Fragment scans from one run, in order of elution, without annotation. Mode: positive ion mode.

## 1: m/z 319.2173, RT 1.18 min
202.978, 3.5; 205.052, 5.0; 217.013, 8.1; 230.949, 33.5; 232.003, 4.4; 248.944, 6.5; 255.054, 5.8; 257.098, 9.6; 258.039, 4.5; 265.072, 11.3; 266.984, 24.3; 283.060, 68.3; 284.063, 13.5; 299.223, 32.9; 300.196, 9.5; 301.067, 100.0; 302.016, 17.3

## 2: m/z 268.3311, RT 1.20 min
107.147, 13.8; 114.074, 19.9; 133.006, 14.1; 140.035, 24.8; 141.090, 19.9; 147.022, 18.0; 149.032, 20.7; 180.029, 39.3; 185.946, 18.8; 187.004, 15.9; 189.977, 19.9; 191.000, 19.6; 192.061, 27.7; 194.088, 15.6; 204.178, 13.8; 207.034, 36.1; 207.997, 45.4; 208.974, 35.8; 209.847, 25.2; 210.993, 26.5; 219.030, 21.6; 221.142, 33.1; 223.869, 14.6; 225.031, 23.3; 230.970, 24.7; 233.063, 33.2; 235.095, 32.3; 239.031, 21.1; 239.954, 35.3; 243.763, 26.6; 245.868, 12.3; 247.893, 65.3; 249.055, 100.0; 250.007, 95.2; 251.012, 74.9; 251.892, 24.6

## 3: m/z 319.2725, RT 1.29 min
193.101, 3.9; 205.053, 3.3; 217.039, 5.8; 230.981, 27.2; 249.031, 8.6; 255.064, 5.0; 257.070, 8.7; 258.072, 5.4; 265.024, 6.5; 266.084, 3.9; 266.991, 17.7; 283.061, 74.3; 284.049, 11.3; 299.231, 27.7; 300.219, 6.7; 301.063, 100.0; 302.107, 18.6

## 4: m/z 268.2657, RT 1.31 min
111.005, 24.5; 121.147, 16.6; 133.016, 14.1; 137.041, 21.1; 141.001, 16.1; 150.022, 15.7; 179.978, 21.3; 199.022, 16.1; 201.803, 15.6; 203.929, 17.4; 206.061, 16.7; 207.142, 25.3; 208.010, 25.9; 209.063, 75.4; 219.055, 30.1; 221.019, 24.9; 222.024, 24.6; 222.866, 14.6; 224.028, 22.3; 224.963, 63.8; 230.023, 13.9; 233.129, 14.1; 234.897, 22.8; 236.028, 26.6; 237.023, 27.5; 238.001, 28.1; 238.913, 19.2; 243.781, 22.4; 244.193, 22.2; 247.944, 32.4; 248.109, 15.3; 249.011, 100.0; 249.947, 39.1; 250.088, 15.4; 251.014, 39.5; 251.914, 24.7

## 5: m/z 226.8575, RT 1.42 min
167.003, 100.0; 182.992, 24.7; 183.988, 3.9; 206.930, 14.7; 207.951, 11.7; 209.021, 12.5

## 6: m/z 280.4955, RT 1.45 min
104.944, 10.4; 109.107, 15.4; 112.020, 6.5; 123.047, 11.3; 133.062, 11.5; 147.081, 8.1; 152.949, 14.9; 153.980, 7.3; 162.879, 6.8; 173.203, 7.5; 174.981, 6.9; 176.912, 13.0; 179.979, 100.0; 181.964, 11.0; 206.839, 7.2; 207.905, 9.7; 217.110, 6.9; 219.177, 11.6; 219.958, 10.5; 223.008, 9.3; 224.850, 6.4; 225.057, 6.5; 233.088, 7.3; 233.916, 6.6; 237.883, 16.1; 243.221, 10.8; 245.160, 13.9; 247.079, 6.5; 247.992, 17.3; 248.966, 7.7; 255.928, 8.7; 257.222, 9.9; 259.047, 9.1; 261.039, 35.5; 261.978, 24.3; 263.122, 34.4

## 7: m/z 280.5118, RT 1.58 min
109.114, 11.0; 122.932, 10.2; 123.085, 6.9; 133.112, 5.8; 137.139, 10.9; 147.981, 9.4; 149.968, 9.0; 153.002, 12.2; 164.941, 8.8; 167.134, 9.1; 170.898, 7.0; 173.094, 10.0; 179.980, 100.0; 182.004, 14.0; 189.020, 6.5; 193.928, 7.1; 195.111, 6.3; 196.064, 6.3; 207.009, 6.9; 218.871, 5.8; 221.123, 6.6; 230.085, 7.7; 233.030, 11.1; 234.882, 9.7; 237.060, 12.2; 243.189, 34.7; 245.099, 28.6; 247.075, 7.2; 249.024, 12.9; 250.053, 5.8; 252.008, 11.1; 253.091, 9.5; 255.805, 12.3; 261.050, 41.0; 262.035, 45.9; 263.112, 18.8

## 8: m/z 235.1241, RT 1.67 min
107.083, 8.9; 109.086, 7.2; 119.097, 19.4; 131.026, 13.0; 135.107, 9.9; 139.013, 41.7; 142.034, 11.8; 144.982, 9.1; 147.031, 27.9; 149.017, 14.9; 150.990, 12.4; 157.093, 37.1; 159.080, 100.0; 161.036, 25.0; 173.053, 21.9; 174.961, 37.0; 175.108, 13.4; 176.057, 21.0; 176.961, 7.6; 179.085, 10.6; 185.023, 23.9; 189.067, 53.5; 189.975, 20.3; 191.093, 71.7; 193.135, 28.4; 195.995, 9.3; 200.984, 14.1; 201.942, 8.2; 203.027, 26.4; 203.969, 14.9; 204.980, 20.6; 206.004, 13.0; 207.047, 32.1; 215.032, 9.2; 216.026, 33.3; 217.047, 40.0

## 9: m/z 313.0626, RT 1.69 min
102.987, 11.6; 106.053, 12.4; 107.015, 13.6; 109.088, 37.4; 123.090, 33.8; 128.945, 14.8; 137.032, 39.3; 139.012, 16.8; 148.973, 11.3; 150.010, 81.5; 151.050, 14.0; 163.180, 11.4; 176.069, 11.2; 198.925, 14.0; 211.018, 18.5; 219.131, 34.6; 233.776, 11.8; 237.126, 100.0; 238.080, 14.0; 252.948, 12.2; 254.920, 11.4; 257.208, 46.2; 265.920, 17.0; 267.922, 22.4; 277.057, 21.8; 278.899, 10.7; 280.977, 15.7; 282.924, 27.2; 290.809, 10.8; 293.066, 53.6; 293.269, 16.8; 294.060, 40.1; 294.966, 23.1; 295.228, 27.5; 295.964, 10.7; 296.921, 23.4

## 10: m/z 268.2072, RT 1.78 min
107.020, 12.3; 109.085, 10.4; 111.059, 12.2; 114.049, 11.3; 123.074, 27.2; 128.084, 7.3; 135.129, 9.6; 137.022, 8.4; 141.029, 12.3; 149.990, 7.0; 165.052, 10.6; 179.936, 8.8; 188.968, 14.8; 190.029, 11.6; 191.083, 8.0; 193.133, 10.3; 195.042, 10.4; 205.876, 9.4; 206.936, 11.5; 207.834, 8.8; 208.834, 10.9; 218.031, 13.1; 219.085, 10.4; 220.142, 13.4; 220.929, 32.6; 221.076, 12.3; 221.900, 10.6; 222.917, 13.2; 232.193, 18.1; 233.974, 9.4; 239.010, 7.1; 246.054, 6.7; 248.021, 51.9; 249.095, 100.0; 249.963, 36.6; 251.051, 12.2

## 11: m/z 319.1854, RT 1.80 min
187.022, 5.1; 203.003, 3.5; 204.993, 4.9; 215.021, 3.5; 216.974, 4.9; 230.991, 28.2; 231.998, 4.9; 249.001, 10.2; 257.089, 10.1; 258.049, 4.1; 264.935, 4.6; 266.991, 19.8; 283.038, 68.0; 284.083, 11.9; 289.974, 3.0; 299.198, 30.5; 300.094, 5.8; 301.044, 100.0; 302.048, 10.0

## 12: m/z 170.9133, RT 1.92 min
107.053, 100.0; 108.865, 65.5; 110.035, 87.0; 151.031, 64.9; 160.959, 52.5

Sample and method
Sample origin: Fungi
Instrument: amaZon X
Study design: Crude extracts of many fungal strains isolated from plant root endosphere were profiled by UPLC-ESI-MS/MS for chemotaxonomy. Each run is a different strain in pure culture.
Preparation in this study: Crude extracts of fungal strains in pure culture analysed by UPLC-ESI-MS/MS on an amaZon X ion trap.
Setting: root endosphere isolate
Material: crude extract of pure fungal culture
Method: UPLC-ESI-MS/MS, amaZon X
Data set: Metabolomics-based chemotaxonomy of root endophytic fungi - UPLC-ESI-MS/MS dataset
